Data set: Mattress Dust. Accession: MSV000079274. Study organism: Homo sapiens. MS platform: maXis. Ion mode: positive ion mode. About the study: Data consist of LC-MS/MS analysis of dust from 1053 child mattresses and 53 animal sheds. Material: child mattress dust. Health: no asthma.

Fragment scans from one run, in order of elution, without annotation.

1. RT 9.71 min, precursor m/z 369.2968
106.087 <11> / 311.292 <8> / 324.364 <5> / 354.342 <7> / 369.296 <100>

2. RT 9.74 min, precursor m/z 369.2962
106.085 <6> / 311.293 <10> / 354.330 <5> / 354.375 <4> / 369.296 <100>

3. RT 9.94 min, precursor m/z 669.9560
133.085 <91> / 144.075 <78> / 166.089 <46> / 177.111 <100> / 188.099 <31> / 210.113 <35> / 221.137 <36> / 311.294 <40>
377.212 <77>

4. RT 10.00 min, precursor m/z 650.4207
133.085 <5> / 144.075 <5> / 166.089 <4> / 177.111 <5> / 647.468 <100> / 648.472 <63> / 650.417 <39>

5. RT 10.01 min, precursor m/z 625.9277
124.079 <35> / 133.086 <100> / 144.076 <70> / 177.112 <45> / 188.100 <34> / 283.261 <37> / 311.290 <38> / 613.331 <33>

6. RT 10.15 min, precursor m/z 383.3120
338.374 <5> / 350.380 <5> / 368.385 <18> / 383.311 <100>

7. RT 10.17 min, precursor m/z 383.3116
338.375 <7> / 368.387 <18> / 383.311 <100>

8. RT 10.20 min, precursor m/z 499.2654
142.939 <19> / 419.311 <5> / 499.265 <100>

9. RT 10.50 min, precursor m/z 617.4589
617.458 <100>

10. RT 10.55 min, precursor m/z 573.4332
571.424 <2> / 573.433 <100>

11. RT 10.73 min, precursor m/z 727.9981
133.085 <100> / 144.078 <66> / 166.089 <34> / 177.113 <82> / 188.105 <51> / 221.138 <32> / 375.200 <33> / 377.210 <33>
421.236 <29>

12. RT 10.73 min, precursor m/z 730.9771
133.087 <10> / 144.071 <10> / 166.089 <19> / 177.111 <12> / 210.115 <7> / 507.284 <7> / 730.977 <100>

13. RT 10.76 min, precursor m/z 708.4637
133.086 <5> / 144.078 <11> / 145.080 <3> / 166.088 <5> / 177.111 <5> / 210.113 <3> / 221.140 <4> / 421.240 <4>
708.464 <100>

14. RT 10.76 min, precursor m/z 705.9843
117.092 <24> / 133.086 <100> / 144.076 <92> / 166.089 <65> / 177.112 <84> / 188.099 <34> / 210.114 <33> / 333.191 <28>
377.213 <50> / 421.235 <24>

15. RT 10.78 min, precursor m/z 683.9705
133.086 <100> / 144.077 <47> / 166.089 <28> / 175.095 <25> / 177.113 <79> / 221.137 <25> / 333.181 <26> / 377.210 <40>
421.238 <27>

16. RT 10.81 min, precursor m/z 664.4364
133.086 <3> / 144.074 <8> / 166.087 <10> / 177.110 <7> / 188.100 <4> / 210.109 <3> / 333.192 <4> / 613.345 <3>
664.435 <100>

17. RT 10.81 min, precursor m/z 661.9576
133.085 <90> / 144.077 <55> / 166.090 <70> / 177.111 <100> / 188.102 <40> / 221.140 <63> / 419.232 <28> / 421.241 <38>

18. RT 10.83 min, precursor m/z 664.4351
133.085 <10> / 144.077 <11> / 166.090 <7> / 177.113 <11> / 188.099 <4> / 210.114 <4> / 221.136 <6> / 377.215 <4>
529.363 <4> / 664.436 <100>

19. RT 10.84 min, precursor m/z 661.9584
133.085 <92> / 144.078 <36> / 166.088 <96> / 177.111 <100> / 188.104 <69> / 210.115 <49> / 221.136 <44> / 333.182 <39>
421.238 <55> / 659.466 <48>

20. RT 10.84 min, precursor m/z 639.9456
133.086 <100> / 144.075 <81> / 166.090 <30> / 177.113 <48> / 188.105 <27> / 232.128 <36> / 265.168 <30> / 333.189 <31>
377.218 <71> / 421.243 <34>

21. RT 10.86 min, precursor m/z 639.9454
124.081 <23> / 133.086 <100> / 144.076 <75> / 166.088 <33> / 177.111 <66> / 199.125 <28> / 221.137 <46> / 289.160 <26>
333.182 <32> / 377.217 <40>

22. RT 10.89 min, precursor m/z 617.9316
133.086 <100> / 134.090 <26> / 144.078 <81> / 166.089 <65> / 177.111 <96> / 210.115 <35> / 289.158 <26> / 421.239 <41>
513.366 <26> / 615.440 <76>

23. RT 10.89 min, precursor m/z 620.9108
133.085 <5> / 144.077 <10> / 331.179 <4> / 377.212 <4> / 419.223 <5> / 421.243 <4> / 620.911 <100>

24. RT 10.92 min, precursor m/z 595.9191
102.069 <25> / 133.087 <100> / 144.075 <81> / 155.103 <21> / 166.088 <49> / 177.112 <61> / 178.120 <36> / 188.102 <45>
221.134 <61> / 377.218 <29>

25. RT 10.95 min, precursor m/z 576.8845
144.077 <8> / 177.109 <8> / 188.104 <9> / 576.882 <100>

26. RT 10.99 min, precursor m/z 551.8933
133.087 <67> / 144.076 <100> / 166.086 <51> / 175.100 <36> / 177.112 <88> / 188.103 <67> / 333.183 <58> / 377.216 <49>
421.250 <42>

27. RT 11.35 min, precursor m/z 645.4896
643.465 <3> / 645.489 <100>
